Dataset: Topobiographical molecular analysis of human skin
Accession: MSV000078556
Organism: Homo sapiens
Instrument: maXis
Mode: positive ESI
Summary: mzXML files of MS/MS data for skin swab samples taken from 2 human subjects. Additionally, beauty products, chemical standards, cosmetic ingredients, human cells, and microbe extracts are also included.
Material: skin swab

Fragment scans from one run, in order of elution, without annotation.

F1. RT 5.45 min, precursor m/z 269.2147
111.083 ... 9
111.119 ... 11
118.071 ... 10
121.099 ... 14
123.116 ... 9
125.094 ... 13
130.097 ... 10
133.099 ... 18
135.115 ... 22
149.136 ... 11
151.116 ... 11
151.146 ... 9
169.157 ... 25
187.144 ... 10
191.181 ... 20
192.184 ... 10
199.064 ... 11
209.189 ... 53
215.180 ... 14
227.203 ... 13
229.218 ... 9
247.118 ... 10
251.206 ... 12
265.134 ... 9
266.141 ... 11
267.157 ... 18
267.190 ... 11
269.211 ... 100

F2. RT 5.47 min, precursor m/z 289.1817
93.072 ... 3
95.086 ... 3
105.036 ... 3
107.084 ... 3
109.099 ... 3
115.055 ... 3
121.104 ... 3
135.083 ... 3
136.079 ... 3
149.060 ... 6
149.094 ... 4
165.130 ... 4
193.198 ... 5
197.131 ... 5
203.101 ... 3
203.186 ... 3
209.196 ... 5
212.107 ... 3
218.199 ... 3
227.206 ... 3
235.212 ... 5
247.115 ... 3
270.293 ... 3
272.110 ... 3
272.165 ... 4
285.934 ... 3
287.131 ... 4
289.178 ... 100

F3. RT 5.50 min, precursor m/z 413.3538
97.971 ... 6
109.062 ... 6
111.089 ... 9
119.086 ... 7
122.995 ... 7
131.140 ... 6
135.081 ... 6
140.029 ... 6
162.142 ... 6
177.090 ... 10
179.113 ... 6
184.091 ... 7
189.082 ... 6
209.123 ... 8
241.160 ... 6
243.059 ... 8
255.063 ... 8
257.243 ... 6
261.218 ... 7
277.220 ... 6
278.967 ... 6
312.283 ... 11
337.200 ... 6
365.206 ... 8
396.320 ... 7
404.728 ... 7
411.236 ... 17
413.348 ... 100

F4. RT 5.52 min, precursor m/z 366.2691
113.082 ... 6
114.059 ... 7
120.064 ... 5
123.041 ... 4
136.923 ... 4
144.099 ... 5
153.166 ... 5
158.083 ... 5
170.084 ... 7
193.117 ... 4
194.099 ... 4
196.001 ... 4
202.152 ... 4
217.145 ... 4
221.201 ... 4
258.197 ... 6
258.223 ... 5
289.082 ... 5
290.169 ... 6
311.244 ... 4
322.249 ... 5
323.125 ... 4
328.182 ... 4
346.241 ... 4
348.252 ... 13
349.255 ... 9
360.143 ... 5
366.265 ... 100

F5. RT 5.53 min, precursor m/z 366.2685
91.052 ... 2
102.052 ... 2
119.086 ... 3
125.063 ... 3
133.100 ... 3
136.924 ... 3
145.101 ... 2
147.115 ... 4
149.134 ... 3
158.079 ... 7
158.104 ... 3
203.106 ... 3
207.164 ... 2
211.158 ... 3
219.180 ... 2
239.148 ... 3
253.126 ... 2
287.270 ... 3
299.154 ... 2
304.245 ... 3
313.264 ... 3
323.118 ... 3
328.005 ... 3
341.129 ... 7
348.252 ... 19
349.257 ... 8
364.249 ... 3
366.263 ... 100

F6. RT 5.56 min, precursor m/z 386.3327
111.079 ... 74
136.011 ... 66
159.070 ... 57
175.005 ... 60
181.120 ... 54
207.135 ... 66
211.195 ... 54
215.178 ... 57
219.142 ... 54
233.153 ... 66
254.231 ... 54
259.199 ... 69
277.214 ... 54
303.084 ... 69
307.182 ... 57
313.190 ... 57
323.123 ... 60
327.254 ... 89
328.257 ... 83
341.128 ... 91
350.200 ... 57
359.145 ... 94
364.154 ... 71
367.226 ... 57
368.347 ... 57
375.189 ... 54
384.299 ... 100
384.358 ... 40

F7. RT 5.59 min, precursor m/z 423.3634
109.099 ... 3
157.098 ... 3
175.121 ... 3
262.228 ... 3
306.117 ... 3
309.080 ... 3
320.294 ... 100
321.301 ... 26
322.306 ... 7
382.150 ... 3
420.326 ... 8
421.325 ... 8
423.358 ... 25

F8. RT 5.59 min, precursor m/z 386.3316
85.028 ... 34
102.090 ... 22
104.072 ... 70
105.071 ... 26
156.086 ... 27
198.220 ... 27
205.154 ... 23
211.207 ... 29
260.210 ... 22
277.211 ... 24
291.172 ... 23
297.165 ... 20
305.105 ... 21
316.344 ... 21
323.120 ... 21
327.250 ... 36
328.253 ... 41
329.271 ... 21
341.254 ... 22
343.130 ... 27
344.165 ... 21
347.167 ... 23
351.235 ... 24
353.227 ... 22
366.290 ... 22
367.309 ... 21
368.204 ... 22
384.309 ... 100

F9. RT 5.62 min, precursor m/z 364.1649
99.046 ... 9
115.076 ... 10
119.084 ... 10
123.123 ... 9
136.078 ... 10
149.133 ... 8
150.018 ... 9
153.124 ... 7
165.051 ... 7
179.073 ... 9
240.123 ... 8
243.095 ... 14
299.182 ... 9
304.112 ... 8
304.185 ... 9
307.185 ... 8
317.206 ... 11
323.123 ... 9
323.160 ... 8
327.275 ... 10
329.216 ... 9
331.319 ... 8
343.225 ... 8
346.204 ... 9
347.220 ... 9
348.250 ... 15
361.303 ... 12
364.161 ... 100

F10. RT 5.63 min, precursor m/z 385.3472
101.060 ... 13
101.110 ... 17
107.047 ... 12
107.086 ... 12
130.052 ... 13
132.068 ... 12
135.076 ... 11
137.131 ... 11
147.111 ... 22
153.095 ... 11
175.076 ... 12
254.910 ... 15
257.105 ... 11
259.169 ... 11
263.098 ... 12
309.108 ... 13
322.312 ... 100
325.288 ... 11
327.257 ... 27
339.339 ... 12
342.257 ... 11
343.207 ... 11
348.253 ... 14
360.170 ... 13
373.228 ... 12
382.169 ... 15
383.223 ... 12
383.268 ... 12

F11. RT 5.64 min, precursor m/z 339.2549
107.084 ... 3
119.045 ... 3
143.106 ... 3
145.063 ... 3
151.111 ... 3
173.100 ... 4
186.926 ... 3
190.065 ... 4
191.105 ... 7
195.082 ... 3
203.128 ... 3
217.051 ... 3
235.076 ... 3
238.061 ... 3
259.175 ... 3
263.178 ... 3
263.253 ... 3
270.214 ... 3
284.152 ... 3
287.112 ... 3
293.119 ... 3
293.218 ... 3
325.146 ... 4
336.146 ... 3
337.104 ... 30
337.172 ... 3
337.235 ... 15
339.250 ... 100

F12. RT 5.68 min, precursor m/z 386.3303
116.051 ... 4
133.101 ... 3
134.098 ... 5
136.922 ... 3
195.070 ... 3
225.220 ... 5
227.030 ... 2
254.250 ... 4
257.140 ... 3
268.233 ... 3
295.148 ... 3
303.142 ... 3
309.181 ... 3
315.298 ... 2
316.295 ... 3
326.150 ... 3
327.250 ... 13
328.253 ... 2
356.328 ... 3
358.184 ... 3
366.310 ... 2
369.286 ... 3
371.195 ... 3
384.266 ... 3
386.325 ... 100

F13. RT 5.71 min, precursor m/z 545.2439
105.067 ... 6
124.082 ... 8
127.038 ... 7
167.067 ... 7
177.086 ... 7
181.117 ... 7
195.122 ... 6
211.097 ... 7
225.211 ... 8
269.143 ... 7
272.208 ... 7
275.122 ... 7
300.980 ... 7
325.170 ... 7
329.206 ... 7
352.249 ... 7
369.252 ... 8
389.259 ... 7
427.280 ... 7
445.298 ... 9
480.464 ... 8
487.311 ... 7
489.541 ... 8
495.382 ... 7
498.533 ... 8
507.497 ... 13
519.493 ... 8
545.237 ... 100

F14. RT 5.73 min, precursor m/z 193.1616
95.051 ... 10
95.087 ... 5
99.109 ... 5
107.085 ... 15
108.040 ... 5
109.067 ... 20
109.101 ... 13
110.067 ... 4
111.079 ... 9
119.047 ... 5
119.085 ... 27
120.088 ... 5
121.102 ... 5
123.117 ... 29
133.100 ... 15
135.117 ... 41
136.121 ... 11
137.099 ... 9
141.063 ... 6
149.133 ... 12
151.107 ... 5
165.125 ... 5
172.095 ... 8
175.148 ... 44
176.148 ... 7
191.116 ... 5
191.188 ... 5
193.158 ... 100

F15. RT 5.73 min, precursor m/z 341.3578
105.036 ... 11
106.049 ... 17
109.097 ... 5
123.123 ... 6
133.103 ... 6
139.141 ... 6
141.962 ... 5
149.979 ... 5
163.074 ... 15
178.088 ... 6
194.942 ... 6
203.132 ... 7
214.032 ... 5
240.235 ... 5
247.165 ... 5
275.106 ... 6
296.293 ... 20
297.297 ... 4
308.238 ... 6
332.152 ... 5
338.150 ... 5
338.249 ... 5
339.109 ... 6
339.244 ... 4
341.353 ... 100

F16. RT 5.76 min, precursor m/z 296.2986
110.104 ... 2
115.074 ... 3
116.062 ... 2
123.117 ... 3
125.132 ... 3
139.148 ... 2
147.120 ... 4
147.975 ... 3
153.087 ... 3
163.148 ... 2
189.009 ... 3
205.026 ... 3
219.210 ... 5
230.131 ... 3
237.217 ... 4
248.924 ... 3
249.182 ... 2
252.077 ... 3
253.089 ... 3
255.128 ... 4
257.243 ... 12
273.097 ... 3
275.252 ... 4
276.207 ... 3
277.210 ... 4
279.236 ... 4
294.217 ... 3
296.295 ... 100

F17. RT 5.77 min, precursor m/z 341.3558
105.036 ... 6
106.051 ... 21
125.089 ... 5
144.095 ... 5
150.096 ... 5
163.075 ... 12
166.079 ... 7
170.111 ... 6
173.132 ... 5
182.170 ... 5
259.214 ... 5
291.179 ... 8
296.294 ... 25
297.299 ... 10
298.300 ... 5
299.127 ... 5
325.277 ... 6
339.112 ... 5
339.246 ... 5
339.339 ... 6
339.723 ... 4
341.353 ... 100

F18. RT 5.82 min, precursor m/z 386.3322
104.071 ... 50
105.072 ... 4
122.081 ... 16
128.046 ... 3
129.074 ... 3
141.066 ... 2
172.103 ... 2
173.135 ... 2
202.133 ... 2
235.171 ... 2
238.229 ... 2
252.232 ... 2
254.248 ... 3
266.077 ... 2
278.151 ... 2
294.196 ... 3
307.154 ... 2
321.132 ... 2
326.208 ... 2
327.083 ... 2
327.163 ... 2
347.122 ... 3
363.108 ... 2
367.249 ... 4
368.317 ... 14
369.126 ... 2
369.320 ... 7
386.327 ... 100

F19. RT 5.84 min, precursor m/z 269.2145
91.052 ... 5
95.085 ... 7
97.100 ... 5
111.079 ... 5
121.099 ... 4
123.115 ... 5
125.093 ... 4
125.133 ... 5
133.102 ... 4
135.116 ... 4
137.133 ... 4
139.108 ... 4
141.127 ... 5
153.131 ... 4
161.132 ... 5
165.128 ... 3
183.137 ... 22
205.193 ... 6
208.213 ... 4
211.213 ... 3
217.191 ... 7
223.206 ... 100
224.210 ... 25
229.217 ... 5
231.207 ... 3
251.201 ... 10
267.154 ... 8

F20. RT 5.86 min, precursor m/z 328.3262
95.086 ... 7
105.034 ... 8
127.110 ... 8
128.059 ... 7
139.150 ... 7
140.981 ... 8
149.131 ... 7
171.113 ... 7
205.186 ... 7
218.079 ... 7
230.073 ... 10
240.234 ... 7
244.127 ... 8
267.274 ... 7
269.251 ... 7
275.213 ... 7
277.214 ... 11
280.302 ... 13
285.277 ... 10
285.319 ... 7
289.171 ... 8
292.299 ... 7
293.344 ... 8
294.312 ... 8
310.310 ... 100
311.314 ... 15
317.168 ... 8
326.182 ... 9

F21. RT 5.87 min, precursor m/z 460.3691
97.992 ... 32
98.977 ... 32
116.064 ... 46
133.096 ... 56
141.111 ... 30
144.102 ... 40
153.033 ... 30
178.059 ... 30
207.170 ... 32
235.101 ... 30
236.152 ... 100
243.134 ... 33
297.225 ... 33
300.115 ... 30
307.133 ... 35
307.161 ... 32
340.289 ... 33
355.143 ... 30
394.190 ... 32
403.154 ... 32
411.290 ... 33
432.358 ... 33
442.350 ... 76
445.327 ... 33
458.244 ... 24
458.345 ... 30
458.405 ... 29

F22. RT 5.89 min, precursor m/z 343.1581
97.064 ... 4
105.034 ... 55
105.071 ... 4
106.040 ... 8
127.114 ... 4
138.091 ... 5
143.106 ... 4
147.079 ... 4
154.068 ... 4
163.074 ... 100
164.080 ... 10
165.082 ... 4
179.174 ... 4
186.994 ... 4
211.171 ... 4
231.136 ... 4
263.230 ... 4
285.114 ... 4
296.293 ... 8
307.231 ... 5
309.161 ... 4
312.185 ... 4
313.120 ... 4
324.304 ... 4
325.174 ... 5
341.205 ... 5
341.247 ... 4
341.354 ... 19

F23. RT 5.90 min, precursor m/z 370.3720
88.033 ... 6
102.092 ... 6
107.088 ... 7
109.097 ... 6
111.085 ... 7
117.062 ... 7
123.114 ... 7
125.056 ... 8
130.049 ... 16
133.060 ... 6
144.103 ... 10
147.080 ... 6
157.096 ... 6
163.972 ... 6
201.046 ... 7
201.170 ... 7
204.202 ... 7
224.204 ... 7
226.215 ... 8
227.139 ... 6
227.206 ... 7
250.102 ... 8
289.208 ... 7
329.198 ... 7
354.334 ... 6
368.372 ... 11
368.782 ... 6
370.367 ... 100

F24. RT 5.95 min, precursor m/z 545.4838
101.056 ... 5
107.086 ... 8
121.100 ... 9
126.101 ... 5
127.114 ... 5
135.118 ... 6
136.118 ... 5
139.113 ... 5
153.092 ... 5
155.141 ... 5
163.144 ... 6
169.124 ... 5
199.169 ... 8
209.160 ... 5
219.214 ... 10
237.221 ... 27
238.224 ... 10
255.232 ... 100
256.232 ... 12
257.234 ... 7
273.243 ... 6
283.174 ... 5
312.185 ... 5
329.204 ... 6
355.274 ... 5
387.250 ... 9
430.252 ... 5
543.330 ... 10

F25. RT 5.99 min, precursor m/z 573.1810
95.049 ... 4
97.060 ... 3
105.034 ... 3
105.075 ... 4
121.101 ... 3
129.099 ... 3
136.083 ... 3
149.061 ... 4
150.062 ... 3
175.102 ... 4
183.119 ... 3
191.141 ... 3
203.191 ... 4
207.107 ... 3
227.160 ... 3
233.084 ... 3
235.137 ... 3
261.138 ... 3
262.186 ... 3
269.251 ... 4
291.202 ... 8
292.202 ... 4
305.209 ... 7
325.163 ... 5
333.200 ... 3
455.241 ... 3
555.501 ... 4
573.173 ... 100

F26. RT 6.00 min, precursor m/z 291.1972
98.099 ... 4
113.127 ... 5
121.027 ... 4
135.099 ... 4
149.089 ... 8
161.054 ... 4
165.088 ... 6
176.143 ... 5
233.075 ... 5
241.033 ... 4
245.194 ... 5
249.182 ... 4
254.216 ... 4
271.228 ... 4
291.194 ... 100

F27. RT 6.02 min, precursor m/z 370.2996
95.086 ... 10
106.049 ... 100
111.118 ... 4
113.097 ... 4
121.102 ... 8
135.115 ... 4
144.998 ... 4
147.116 ... 4
149.089 ... 4
163.072 ... 7
175.147 ... 4
230.194 ... 4
240.053 ... 5
247.240 ... 8
265.251 ... 21
266.247 ... 7
268.260 ... 5
275.149 ... 5
283.261 ... 5
299.069 ... 5
325.289 ... 5
336.226 ... 4
338.311 ... 4
345.199 ... 5
352.290 ... 5
353.276 ... 5
364.185 ... 4
368.147 ... 6

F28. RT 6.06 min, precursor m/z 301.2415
95.084 ... 18
97.069 ... 5
105.034 ... 23
107.084 ... 7
109.101 ... 18
111.079 ... 5
121.100 ... 27
122.105 ... 8
123.115 ... 12
124.119 ... 6
135.117 ... 25
140.990 ... 6
177.090 ... 56
178.095 ... 13
186.150 ... 5
191.180 ... 100
192.181 ... 15
199.111 ... 5
199.167 ... 5
203.180 ... 5
209.190 ... 45
210.191 ... 12
225.056 ... 5
227.200 ... 8
228.197 ... 6
283.172 ... 6
283.226 ... 32
284.230 ... 7

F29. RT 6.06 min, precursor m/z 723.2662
103.075 ... 5
109.099 ... 4
112.947 ... 5
121.053 ... 5
124.086 ... 5
160.987 ... 5
179.002 ... 5
187.048 ... 5
265.036 ... 5
279.236 ... 4
337.109 ... 5
343.214 ... 5
379.153 ... 7
379.249 ... 6
380.274 ... 5
381.110 ... 100
382.112 ... 35
383.107 ... 15
385.228 ... 5
385.312 ... 5
427.103 ... 6
445.120 ... 5
449.380 ... 5
503.272 ... 5
507.254 ... 5
511.229 ... 6
554.166 ... 5
692.264 ... 5

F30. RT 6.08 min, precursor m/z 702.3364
105.034 ... 21
163.076 ... 69
164.079 ... 11
343.155 ... 30
344.158 ... 6
360.182 ... 4
365.136 ... 100

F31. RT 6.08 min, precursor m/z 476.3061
107.050 ... 11
135.079 ... 23
145.077 ... 7
149.140 ... 6
159.122 ... 5
161.093 ... 6
163.078 ... 4
173.098 ... 8
191.107 ... 100
192.109 ... 25
217.101 ... 4
235.139 ... 8
236.148 ... 8
253.140 ... 11
291.199 ... 5
309.206 ... 31
310.213 ... 9
323.161 ... 15
325.654 ... 7
326.171 ... 5
341.180 ... 5
428.188 ... 5
435.089 ... 5
444.283 ... 5
455.349 ... 5
456.379 ... 8
473.371 ... 6
474.378 ... 14

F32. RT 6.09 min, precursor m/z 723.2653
164.105 ... 8
214.129 ... 7
235.012 ... 7
277.214 ... 7
281.207 ... 8
294.056 ... 8
343.093 ... 6
365.133 ... 19
379.246 ... 6
381.111 ... 100
381.218 ... 5
382.115 ... 27
383.096 ... 13
383.217 ... 7
384.110 ... 6
420.265 ... 7
422.187 ... 7
435.057 ... 8
442.039 ... 7
479.197 ... 7
579.316 ... 7
590.316 ... 8
597.710 ... 7
667.306 ... 8
705.406 ... 7
721.290 ... 7
721.467 ... 4

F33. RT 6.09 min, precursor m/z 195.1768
91.054 ... 8
95.086 ... 13
96.090 ... 7
97.103 ... 7
105.069 ... 7
107.086 ... 5
108.987 ... 7
119.043 ... 7
121.102 ... 31
123.084 ... 7
133.094 ... 7
135.120 ... 7
137.132 ... 11
139.108 ... 12
141.044 ... 8
148.113 ... 7
161.090 ... 7
167.075 ... 8
168.071 ... 6
172.980 ... 6
173.103 ... 7
177.164 ... 100
178.168 ... 14
179.172 ... 7
182.111 ... 10
189.039 ... 6
195.179 ... 12

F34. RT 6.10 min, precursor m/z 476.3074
107.049 ... 18
122.031 ... 11
132.104 ... 9
135.082 ... 36
135.159 ... 9
145.087 ... 10
161.093 ... 16
170.041 ... 9
173.096 ... 16
183.140 ... 10
184.140 ... 10
191.075 ... 9
191.107 ... 100
192.109 ... 15
225.148 ... 10
249.178 ... 9
266.161 ... 10
273.157 ... 9
274.199 ... 9
279.160 ... 9
309.206 ... 19
343.247 ... 9
355.304 ... 11
362.123 ... 9
457.285 ... 9
468.292 ... 9
473.264 ... 14
474.377 ... 14

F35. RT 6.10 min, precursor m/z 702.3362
105.034 ... 40
163.076 ... 79
164.078 ... 4
343.154 ... 42
344.159 ... 10
360.182 ... 4
365.136 ... 100

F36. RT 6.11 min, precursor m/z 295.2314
91.052 ... 9
105.070 ... 9
107.087 ... 8
121.100 ... 17
123.117 ... 10
133.100 ... 17
135.117 ... 8
137.129 ... 9
147.117 ... 10
149.096 ... 8
151.111 ... 39
153.091 ... 13
161.093 ... 9
161.133 ... 15
175.144 ... 14
177.120 ... 9
189.127 ... 8
213.159 ... 8
218.192 ... 8
231.210 ... 21
232.214 ... 10
249.224 ... 21
250.225 ... 10
259.204 ... 23
275.195 ... 9
277.215 ... 100
278.218 ... 25
293.202 ... 8

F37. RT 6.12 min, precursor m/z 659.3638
105.036 ... 7
116.081 ... 9
123.047 ... 9
123.116 ... 6
191.138 ... 6
195.122 ... 6
217.045 ... 6
246.125 ... 8
261.179 ... 6
262.163 ... 7
263.246 ... 9
267.095 ... 7
314.099 ... 6
317.171 ... 7
317.211 ... 14
343.171 ... 5
358.286 ... 6
362.176 ... 7
365.137 ... 100
366.140 ... 23
367.142 ... 6
368.141 ... 6
381.104 ... 7
419.336 ... 7
421.219 ... 6
451.317 ... 6
643.436 ... 7
657.302 ... 5

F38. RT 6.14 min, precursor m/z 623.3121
116.997 ... 4
154.930 ... 5
211.146 ... 4
215.064 ... 5
238.131 ... 5
243.946 ... 4
245.941 ... 4
255.164 ... 4
264.176 ... 5
275.175 ... 5
282.121 ... 4
282.164 ... 4
293.143 ... 5
302.005 ... 5
308.249 ... 4
325.038 ... 4
335.181 ... 5
357.180 ... 4
365.139 ... 4
367.177 ... 8
383.717 ... 5
423.195 ... 7
579.435 ... 5
587.378 ... 4
603.327 ... 6
620.369 ... 8
621.377 ... 6
623.303 ... 100

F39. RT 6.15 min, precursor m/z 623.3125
93.069 ... 10
109.068 ... 9
125.094 ... 8
167.036 ... 9
211.100 ... 9
227.079 ... 8
235.085 ... 8
267.154 ... 11
280.247 ... 11
293.211 ... 25
310.238 ... 8
333.207 ... 8
337.104 ... 14
343.133 ... 9
349.857 ... 9
351.239 ... 9
413.183 ... 10
463.287 ... 8
489.273 ... 9
524.276 ... 9
540.357 ... 14
542.347 ... 8
604.315 ... 8
620.366 ... 50
620.883 ... 8
621.365 ... 20
621.405 ... 10
623.306 ... 100

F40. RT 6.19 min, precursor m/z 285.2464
95.085 ... 16
96.090 ... 20
97.101 ... 47
109.100 ... 23
111.116 ... 26
121.099 ... 16
123.120 ... 21
125.092 ... 18
133.102 ... 17
135.114 ... 20
137.131 ... 29
139.143 ... 18
147.120 ... 18
151.111 ... 30
151.148 ... 24
155.143 ... 18
165.126 ... 32
175.148 ... 28
197.155 ... 17
207.177 ... 21
207.212 ... 17
231.210 ... 32
237.222 ... 24
238.225 ... 32
249.218 ... 33
251.201 ... 18
267.231 ... 100
268.235 ... 21

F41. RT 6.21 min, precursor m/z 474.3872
116.072 ... 38
125.094 ... 96
209.149 ... 78
211.195 ... 48
225.166 ... 52
231.191 ... 46
236.152 ... 100
236.964 ... 46
243.168 ... 32
259.148 ... 36
269.244 ... 44
270.178 ... 44
271.160 ... 44
278.143 ... 40
295.151 ... 42
296.677 ... 38
303.171 ... 80
318.228 ... 38
331.229 ... 38
393.160 ... 100
411.170 ... 60
429.175 ... 34
453.347 ... 38
455.355 ... 64
456.375 ... 84
457.364 ... 70
471.301 ... 40

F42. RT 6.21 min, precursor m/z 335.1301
149.050 ... 8
183.032 ... 8
186.986 ... 9
197.124 ... 8
217.066 ... 7
269.173 ... 7
276.182 ... 8
279.140 ... 9
287.206 ... 8
288.208 ... 7
292.908 ... 7
293.211 ... 13
295.168 ... 23
296.168 ... 17
313.181 ... 5
332.232 ... 8
332.330 ... 7
333.235 ... 7
333.338 ... 7
335.126 ... 100

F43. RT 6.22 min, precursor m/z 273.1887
109.102 ... 4
123.119 ... 6
128.060 ... 4
142.077 ... 7
143.086 ... 4
147.081 ... 3
155.086 ... 5
156.091 ... 3
157.104 ... 7
167.081 ... 4
168.093 ... 3
182.110 ... 6
183.111 ... 3
185.095 ... 3
197.131 ... 16
197.190 ... 4
198.136 ... 4
207.206 ... 4
210.103 ... 9
212.154 ... 7
218.201 ... 3
225.126 ... 13
226.127 ... 4
235.206 ... 4
240.147 ... 3
255.174 ... 29
256.179 ... 6
273.185 ... 100

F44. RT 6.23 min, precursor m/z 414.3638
109.024 ... 8
116.066 ... 4
123.118 ... 4
124.122 ... 4
130.086 ... 4
151.082 ... 5
162.134 ... 4
213.176 ... 4
226.158 ... 4
227.124 ... 4
229.194 ... 7
271.155 ... 4
271.264 ... 5
289.228 ... 5
295.216 ... 4
324.289 ... 5
342.290 ... 4
350.665 ... 4
353.279 ... 5
355.282 ... 5
356.290 ... 4
361.265 ... 4
372.172 ... 5
377.263 ... 3
395.359 ... 4
397.314 ... 6
411.370 ... 4
414.358 ... 100

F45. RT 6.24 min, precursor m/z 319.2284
111.089 ... 6
112.987 ... 5
124.120 ... 5
134.107 ... 5
150.057 ... 6
163.146 ... 5
180.104 ... 5
182.159 ... 5
191.075 ... 6
201.193 ... 5
208.210 ... 6
211.195 ... 5
215.187 ... 5
217.198 ... 5
239.128 ... 7
257.138 ... 6
258.149 ... 5
275.149 ... 13
276.159 ... 6
279.060 ... 5
293.152 ... 5
293.249 ... 6
299.264 ... 5
303.225 ... 6
312.143 ... 5
313.134 ... 10
317.210 ... 58
319.225 ... 100

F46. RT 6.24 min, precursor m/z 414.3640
91.058 ... 58
99.046 ... 53
114.099 ... 53
118.086 ... 71
129.097 ... 53
133.101 ... 50
142.021 ... 53
148.117 ... 50
151.111 ... 55
160.103 ... 53
166.118 ... 61
177.025 ... 61
195.107 ... 47
197.127 ... 50
215.035 ... 50
221.160 ... 55
240.179 ... 50
255.206 ... 53
260.200 ... 61
275.069 ... 53
293.146 ... 66
303.191 ... 50
313.218 ... 53
335.192 ... 50
347.200 ... 55
355.286 ... 100
369.194 ... 63
412.280 ... 92

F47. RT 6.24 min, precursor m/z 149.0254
105.032 ... 12
107.085 ... 5
121.030 ... 12
122.030 ... 5
130.965 ... 6
149.023 ... 100

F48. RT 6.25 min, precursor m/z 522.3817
107.086 ... 14
143.105 ... 16
147.125 ... 10
161.095 ... 9
163.062 ... 11
193.156 ... 12
201.183 ... 22
239.132 ... 49
245.143 ... 11
257.143 ... 20
258.146 ... 16
261.131 ... 14
275.153 ... 51
276.157 ... 10
293.161 ... 19
298.164 ... 15
329.252 ... 11
338.257 ... 16
338.762 ... 10
435.314 ... 15
439.308 ... 27
440.316 ... 21
457.319 ... 30
458.321 ... 17
475.329 ... 13
476.337 ... 10
519.320 ... 10
522.376 ... 100

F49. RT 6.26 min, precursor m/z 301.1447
121.099 ... 41
123.081 ... 41
124.124 ... 47
131.072 ... 43
135.118 ... 69
137.091 ... 53
139.117 ... 45
145.108 ... 45
149.133 ... 43
161.135 ... 43
165.127 ... 74
169.122 ... 73
173.009 ... 49
175.097 ... 45
179.145 ... 49
183.143 ... 41
185.058 ... 45
189.164 ... 55
190.998 ... 45
231.208 ... 63
238.180 ... 45
245.076 ... 61
249.216 ... 67
267.230 ... 82
275.153 ... 100
283.040 ... 43
285.242 ... 100
286.247 ... 49

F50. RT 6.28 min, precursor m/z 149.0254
91.035 ... 4
105.034 ... 7
121.028 ... 11
121.051 ... 4
122.032 ... 5
125.058 ... 6
143.031 ... 3
149.024 ... 100

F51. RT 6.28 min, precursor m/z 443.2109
110.976 ... 65
177.174 ... 71
254.130 ... 73
337.278 ... 47
342.267 ... 44
361.276 ... 62
363.195 ... 62
363.252 ... 97
364.344 ... 82
365.362 ... 68
369.191 ... 56
385.250 ... 59
409.312 ... 68
441.301 ... 44
441.371 ... 100
441.400 ... 65
